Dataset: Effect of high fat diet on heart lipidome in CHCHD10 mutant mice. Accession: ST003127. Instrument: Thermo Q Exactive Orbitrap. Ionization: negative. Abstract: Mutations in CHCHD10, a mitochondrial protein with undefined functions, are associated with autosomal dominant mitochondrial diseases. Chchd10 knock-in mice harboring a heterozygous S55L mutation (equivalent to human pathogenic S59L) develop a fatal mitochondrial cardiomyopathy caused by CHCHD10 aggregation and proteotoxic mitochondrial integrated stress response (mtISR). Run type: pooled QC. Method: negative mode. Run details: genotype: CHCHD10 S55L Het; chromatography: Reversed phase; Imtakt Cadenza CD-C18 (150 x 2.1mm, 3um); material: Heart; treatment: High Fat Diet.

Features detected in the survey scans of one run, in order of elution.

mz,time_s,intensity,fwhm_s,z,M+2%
1167.6938,938,8.7e4,11,-,-
1247.7231,939,7.2e5,12,1,-
839.5621,939,2.0e5,12,-,-
860.5813,939,1.5e5,10,1,-
939.4886,939,1.3e5,10,-,-
634.8811,939,1.3e5,8,1,-
265.1474,939,8.6e4,8,-,-
1545.0698,940,1.1e5,3,-,-
840.5083,940,1.1e5,9,-,-
690.0047,940,9.5e4,9,-,-
844.5140,940,9.0e4,5,-,-
775.5246,940,4.6e5,3,-,-
602.4821,940,2.6e5,10,-,-
1316.7129,940,9.3e4,4,-,-
1237.6947,940,8.7e4,7,1,-
713.4957,940,6.2e5,10,-,-
1249.7298,940,2.2e5,12,-,-
808.5138,941,7.3e5,17,1,-
931.9958,941,5.4e5,14,-,-
898.5522,941,2.1e5,12,-,-
862.4327,941,1.1e5,7,-,-
784.5485,941,1.1e5,13,-,-
231.9314,942,4.3e5,32,-,-
821.5287,942,2.6e5,13,1,-
843.5092,942,2.3e5,11,-,-
837.4942,942,1.5e5,10,-,-
780.4796,942,1.3e5,7,-,-
1566.9643,942,1.3e5,26,-,-
221.1542,942,8.9e4,10,-,-
714.4988,942,2.2e5,8,-,-
777.5278,942,1.3e5,10,-,-
236.1048,942,1.1e5,22,-,-
294.1787,942,9.4e4,4,-,-
966.0051,942,8.4e4,3,-,-
825.5046,943,2.8e5,9,-,-
339.1995,943,2.8e5,34,-,-
1527.0239,943,2.0e5,7,-,-
846.4691,943,1.6e5,11,-,-
1544.0671,943,1.4e5,7,1,54
939.4909,943,1.0e5,3,-,-
752.5355,944,8.6e5,12,-,-
892.4655,944,2.7e5,8,-,-
851.5197,944,1.0e5,11,-,-
740.5227,944,9.7e4,9,-,-
840.5687,944,8.5e4,5,-,-
931.4944,944,5.9e5,12,1,12
847.4857,944,4.4e5,12,1,10
903.5949,944,4.1e5,11,1,-
776.5251,944,3.2e5,8,-,-
1517.0546,944,1.8e5,7,-,-
785.5173,944,1.7e5,8,-,-
915.4678,944,1.2e5,9,-,-
1508.0886,944,1.0e5,3,1,-
882.4663,944,1.0e5,6,-,-
950.5850,944,9.8e4,5,-,-
822.4648,944,9.3e4,7,-,-
242.1758,944,8.5e4,7,-,-
725.4762,944,8.3e4,3,-,-
898.4844,944,3.3e5,11,1,-
1526.0208,944,2.0e5,6,-,-
820.4669,944,1.8e5,12,-,-
1537.0458,944,1.5e5,7,1,106
297.1524,944,1.4e5,21,-,-
791.4984,944,1.1e5,5,-,-
1529.0780,944,9.5e4,3,1,-
650.9492,945,9.6e4,7,-,-
899.5579,945,9.3e4,3,-,-
902.5917,946,7.1e5,11,-,-
756.5511,946,2.8e5,12,-,-
860.4842,946,2.5e5,10,1,-
838.5193,946,2.3e5,13,-,-
1518.0576,946,2.1e5,8,-,-
893.4700,946,1.5e5,10,-,-
873.4570,946,1.4e5,9,-,-
914.4585,946,1.2e5,7,-,-
960.4525,946,1.2e5,10,-,-
910.5162,946,1.1e5,7,-,-
960.5366,946,9.0e4,8,-,-
473.2824,946,8.5e4,4,-,-
857.5154,947,2.0e5,10,-,-
776.5179,947,1.5e5,9,-,-
379.2680,947,8.9e4,8,-,-
821.4705,947,8.6e4,8,-,-
841.5215,947,4.9e5,10,-,-
873.4997,947,1.0e5,5,-,-
688.4575,947,9.3e4,6,-,-
858.5137,948,2.2e5,10,-,-
803.5524,948,9.9e4,6,-,-
876.4871,948,8.4e4,6,-,-
870.5568,949,3.9e5,12,-,-
928.5446,949,1.2e5,8,-,-
767.5074,949,9.2e4,4,-,-
1024.5054,949,8.5e4,8,-,-
890.5540,949,3.4e5,9,1,-
768.5394,949,1.8e5,7,1,-
903.4909,949,9.4e4,5,-,-
780.5755,949,8.7e4,4,-,-
533.4570,949,8.3e4,5,-,-
774.5075,950,5.6e5,8,1,-
856.5080,950,3.1e5,7,-,-
795.5589,950,2.2e5,7,1,-
1012.5494,950,1.7e5,6,1,-
909.5106,950,1.4e5,9,-,-
811.5334,950,1.4e5,8,-,-
834.5291,950,7.5e5,10,1,17
1221.7464,950,6.9e5,10,1,26
893.5664,950,6.1e5,8,1,-
879.5854,950,5.1e5,7,1,-
778.5687,950,4.9e5,8,-,-
744.4979,950,4.8e5,16,-,-
810.5645,950,1.4e5,5,-,-
766.5027,950,1.1e5,9,-,-
1006.5334,950,1.0e5,5,-,-
1585.1126,950,8.2e4,6,-,-
869.5560,951,7.9e5,12,-,-
866.5471,951,3.7e5,8,-,-
925.5628,951,9.9e4,5,-,-
1273.7396,951,9.8e4,6,-,-
782.5329,951,8.5e4,6,-,-
1559.1003,951,1.5e5,6,-,-
937.5431,951,1.2e5,5,-,-
560.4759,951,1.1e5,7,-,-
767.5420,951,1.1e5,6,-,-
732.5627,951,1.1e5,7,-,-
1569.0700,952,1.9e5,4,-,-
766.5386,952,1.4e5,6,-,-
1581.0886,952,1.2e5,3,-,-
736.4924,953,9.6e5,11,1,-
797.5344,953,4.1e5,10,1,-
986.5349,953,3.9e5,7,1,-
779.5717,953,2.1e5,9,-,-
935.5316,954,4.1e5,22,1,-
908.5198,954,2.0e5,10,-,-
806.5349,954,1.6e5,10,-,-
895.5710,954,1.6e5,5,-,-
1560.1034,954,1.1e5,5,-,-
810.5290,954,3.4e5,11,-,-
1594.0837,954,1.6e5,9,1,-
1579.0859,954,1.4e5,2,-,-
999.4930,954,1.4e5,6,-,-
559.4728,955,2.9e5,33,-,-
964.5393,955,2.3e5,16,-,-
1065.9935,955,1.5e5,4,-,-
924.5607,955,1.5e5,11,-,-
917.5745,955,1.5e5,2,-,-
982.5256,955,1.5e5,4,-,-
738.4989,956,1.1e5,6,-,-
212.5153,956,8.8e4,15,-,-
692.0000,956,3.5e5,64,-,-
903.5340,956,2.3e5,5,-,-
1466.9694,957,3.4e5,8,-,-
850.6286,958,9.1e5,12,-,-
934.5223,958,5.0e5,18,-,-
848.5382,958,4.1e5,8,-,-
916.5706,958,2.6e5,6,-,-
850.6693,959,5.0e5,9,-,-
693.9966,959,4.4e5,30,1,-
1546.1039,959,7.5e5,10,-,-
847.5340,959,6.2e5,10,-,-
792.5464,959,4.4e5,8,-,-
796.5139,959,3.2e5,8,-,-
212.5196,959,2.4e5,9,-,-
852.2162,959,1.0e5,5,-,-
293.1757,960,4.8e5,112,-,-
834.5658,960,2.9e5,9,-,-
733.5030,960,2.3e5,14,-,-
741.5843,960,1.4e5,5,-,-
902.5311,961,4.7e5,16,-,-
212.8936,961,2.7e5,13,-,-
760.4928,961,3.0e5,10,-,-
212.6426,962,7.7e5,14,-,-
212.7678,962,3.0e5,2,-,-
998.4898,962,2.1e5,10,-,-
1547.1087,962,8.4e5,10,1,-
843.5329,962,6.0e5,13,-,-
980.5171,962,4.6e5,20,1,-
851.6314,962,4.6e5,10,-,-
1433.0598,962,3.2e5,5,-,-
212.3921,962,8.4e4,7,-,-
775.5395,963,3.0e5,12,-,-
691.0005,965,3.0e5,25,-,-
955.2328,965,1.0e5,8,-,-
799.5494,966,7.5e5,13,-,-
859.5337,966,7.2e5,14,-,-
894.5487,966,5.1e5,13,1,-
233.1544,966,2.2e5,7,-,-
812.5238,967,4.7e5,8,-,-
797.5335,968,2.0e5,7,-,-
1544.0678,968,6.6e5,9,1,61
814.5605,968,5.4e5,13,-,-
951.2340,968,5.3e5,9,1,70
1221.7448,968,2.0e5,11,-,-
696.4677,968,1.5e5,8,-,-
215.0094,969,3.8e5,27,-,-
936.5373,969,1.7e5,5,-,-
893.5663,970,4.8e5,11,-,-
808.5445,970,2.4e5,12,-,-
866.5461,970,3.4e5,11,-,-
1570.0808,970,2.5e5,6,1,-
944.5630,971,7.0e5,13,1,30
977.5378,971,6.1e5,11,1,28
887.5575,971,5.0e5,19,-,-
807.4985,971,4.3e5,9,-,-
1577.0751,971,2.4e5,9,-,-
823.4851,971,2.1e5,9,-,-
1478.0204,971,1.5e5,5,-,-
297.1526,971,1.4e5,4,-,-
1180.7397,971,1.1e5,5,-,-
913.5661,972,3.5e5,10,-,-
845.5528,972,1.8e5,9,-,-
1511.0311,972,1.7e5,7,-,-
880.5878,972,1.5e5,3,-,-
836.4833,972,1.3e5,7,-,-
650.9490,972,1.1e5,12,-,-
1265.9810,973,6.5e5,272,-,-
695.4642,973,2.1e5,13,-,-
987.5374,973,1.5e5,11,-,-
922.5708,973,1.6e5,8,-,-
1012.5494,973,1.3e5,5,-,-
1065.9929,973,1.3e5,11,-,-
225.0401,973,1.1e5,4,-,-
249.9776,973,1.0e5,4,-,-
741.5174,973,5.8e5,11,-,-
844.5485,973,2.5e5,13,-,-
874.4823,973,2.1e5,9,-,-
855.4912,973,2.1e5,7,-,-
1578.0775,973,1.9e5,4,-,-
755.5477,973,1.3e5,11,-,-
871.5326,973,1.0e5,6,-,-
838.5001,974,7.6e5,9,1,-
694.4815,974,5.1e5,10,1,-
1576.0734,974,2.1e5,11,-,-
724.4923,974,1.5e5,8,-,-
906.4872,974,1.4e5,6,-,-
822.4703,974,1.3e5,6,-,-
829.5675,974,1.2e5,7,-,-
824.4894,974,1.1e5,3,-,-
766.5371,974,9.8e4,5,-,-
833.5105,974,9.7e4,7,-,-
1566.9620,974,9.5e4,4,-,-
801.5032,975,1.6e5,8,1,-
1510.0267,975,1.4e5,6,-,-
961.5479,975,1.2e5,8,-,-
236.1048,975,1.0e5,11,-,-
533.4572,975,1.0e5,6,-,-
802.5556,975,9.1e4,6,-,-
960.5361,975,8.7e4,8,-,-
921.5666,975,2.8e5,13,-,-
789.5264,976,5.7e5,10,-,-
822.5659,976,1.2e5,6,-,-
712.4922,977,7.4e5,10,1,-
379.2676,977,9.6e4,6,-,-
309.1705,977,9.2e4,11,-,-
839.5430,978,3.8e5,10,-,-
560.4761,978,1.7e5,8,-,-
785.5167,978,9.7e4,6,-,-
547.5066,978,9.3e4,6,-,-
271.0453,978,8.3e4,8,-,-
883.5361,979,6.2e5,13,1,-
1554.1296,979,4.8e5,9,-,-
832.5410,979,3.3e5,5,-,-
818.5173,979,3.2e5,6,1,-
836.5797,979,2.9e5,10,1,-
559.4725,979,2.8e5,19,-,-
805.5283,979,2.7e5,9,1,-
1441.0769,979,2.5e5,8,1,57
906.6151,979,2.3e5,10,1,-
762.5732,979,1.6e5,4,-,-
778.5397,979,1.5e5,3,-,-
1179.7346,979,1.2e5,9,-,-
893.4931,979,1.1e5,4,-,-
804.5184,979,9.5e4,10,-,-
1453.0921,979,1.9e5,5,1,-
767.5173,979,1.8e5,9,1,-
690.0041,979,1.2e5,12,2,-
1473.0798,980,3.9e5,7,1,56
1467.1213,980,2.2e5,5,-,-
721.4808,980,1.8e5,5,-,-
904.5977,980,1.8e5,8,-,-
525.4628,980,1.2e5,8,-,-
602.8913,980,1.1e5,6,-,-
799.5401,980,4.4e5,7,-,-
645.4502,980,1.2e5,2,-,-
688.5436,981,9.8e5,10,1,-
1553.1263,981,4.9e5,9,-,-
1518.1208,981,4.0e5,6,1,33
831.5269,981,3.5e5,8,-,-
1555.1346,981,3.4e5,7,-,-
747.0303,981,1.3e5,4,-,-
877.5242,981,5.1e5,8,1,-
784.5135,981,2.1e5,12,-,-
1579.1415,981,1.5e5,6,-,-
810.5272,982,6.3e5,14,1,-
809.5182,982,5.0e5,12,-,-
866.5534,982,2.7e5,7,-,-
720.4965,982,2.4e5,9,-,-
675.5198,982,2.0e5,9,-,-
1561.0839,982,1.7e5,8,-,-
738.5399,983,6.6e5,10,1,-
1366.9762,983,2.7e5,25,-,-
892.4883,983,2.3e5,4,-,-
902.5914,983,9.8e5,13,-,-
1453.1438,983,2.6e5,4,-,-
1560.0800,984,4.1e5,7,-,-
231.9311,985,3.7e5,38,-,-
747.5087,985,3.5e5,6,-,-
872.4849,985,3.3e5,7,-,-
325.1838,985,3.3e5,23,-,-
1540.1060,986,7.5e5,7,1,-
1266.9822,986,2.4e5,7,-,-
860.5438,986,5.2e5,14,-,-
918.4799,986,4.8e5,7,-,-
934.4544,986,4.0e5,8,1,56
835.1636,986,3.2e5,6,-,-
903.5945,987,6.7e5,10,-,-
1559.0763,987,4.7e5,8,-,-
924.4972,987,3.2e5,3,-,-
873.4894,987,2.3e5,6,-,-
747.4957,987,8.3e5,16,1,-
979.4519,987,5.1e5,10,1,-
1572.1666,987,4.7e5,5,-,-
902.5160,987,4.3e5,8,1,-
932.5031,987,3.3e5,3,-,-
672.4686,987,2.8e5,6,-,-
208.8856,987,2.5e5,8,-,-
208.5115,987,1.4e5,4,-,-
208.6346,988,6.3e5,9,-,-
873.5493,989,5.4e5,7,1,-
1574.1692,989,3.1e5,4,-,-
810.5655,989,2.5e5,8,-,-
746.5054,990,2.8e5,7,-,-
1529.1246,991,7.5e5,7,1,59
892.5706,991,4.3e5,5,-,-
339.1992,991,2.9e5,9,-,-
781.6306,992,5.1e5,5,-,-
1165.9871,992,3.8e5,7,-,-
723.4963,993,6.2e5,7,-,-
722.6127,993,3.6e5,5,-,-
1565.9599,993,3.5e5,6,-,-
206.6428,994,5.4e5,8,-,-
206.8938,994,2.1e5,8,-,-
759.5179,995,4.5e5,13,-,-
213.8257,995,5.1e5,3,-,-
671.4654,996,5.7e5,11,-,-
863.5552,997,6.6e5,3,-,-
213.7091,997,1.7e5,3,-,-
221.6408,1001,7.1e5,14,-,-
842.5475,1001,5.7e5,15,-,-
221.5154,1001,3.1e5,12,-,-
821.5357,1001,3.0e5,6,-,-
985.4752,1001,7.7e5,9,-,-
886.2345,1001,6.4e5,9,-,-
221.2671,1001,4.5e5,8,-,-
792.5543,1001,9.4e5,6,-,-
767.5430,1001,7.6e5,3,-,-
1193.7520,1001,6.3e5,6,-,-
1015.5101,1001,3.8e5,9,-,-
920.5655,1003,5.8e5,11,-,-
219.0140,1006,5.3e5,5,-,-
205.1476,1006,2.2e5,6,-,-
732.4967,1007,5.7e5,11,-,-
880.5985,1007,5.1e5,5,-,-
1225.7778,1007,4.3e5,8,-,-
311.1684,1008,3.9e5,9,-,-
846.4703,1008,2.2e5,4,-,-
1529.0301,1008,4.1e5,8,-,-
694.9922,1009,1.6e5,6,-,-
831.4997,1010,9.1e5,11,-,-
874.5592,1010,7.0e5,8,1,-
758.5127,1010,5.5e5,8,-,-
1596.0973,1010,5.0e5,4,1,-
325.1840,1010,3.7e5,6,-,-
692.0004,1011,3.7e5,5,-,-
739.5119,1011,2.7e5,9,-,-
760.5146,1012,9.8e5,12,1,-
1165.9862,1012,3.9e5,6,-,-
900.5729,1012,3.1e5,7,-,-
1366.9747,1013,2.9e5,15,-,-
774.5459,1015,4.1e5,9,-,-
1565.9585,1015,2.9e5,10,-,-
200.7678,1016,1.6e5,9,-,-
772.5290,1016,8.1e5,10,-,-
200.8934,1016,3.4e5,9,-,-
200.6423,1018,9.6e5,10,-,-
744.5447,1018,6.7e5,9,-,-
1537.0516,1018,5.1e5,6,-,-
854.5295,1019,1.6e5,10,-,-
1564.1342,1019,5.6e5,5,-,-
815.5049,1020,5.8e5,16,-,-
811.4921,1020,2.6e5,4,-,-
699.4969,1021,5.6e5,7,-,-
1589.1476,1021,9.6e5,7,-,-
929.5376,1021,5.0e5,9,-,-
770.5589,1021,2.2e5,4,-,-
720.4970,1022,8.9e5,10,-,-
215.0093,1024,3.9e5,6,-,-
203.8555,1024,1.8e5,8,-,-
878.5534,1024,5.3e5,12,1,-
1165.9870,1024,4.0e5,17,-,-
828.4937,1026,8.2e5,12,1,37
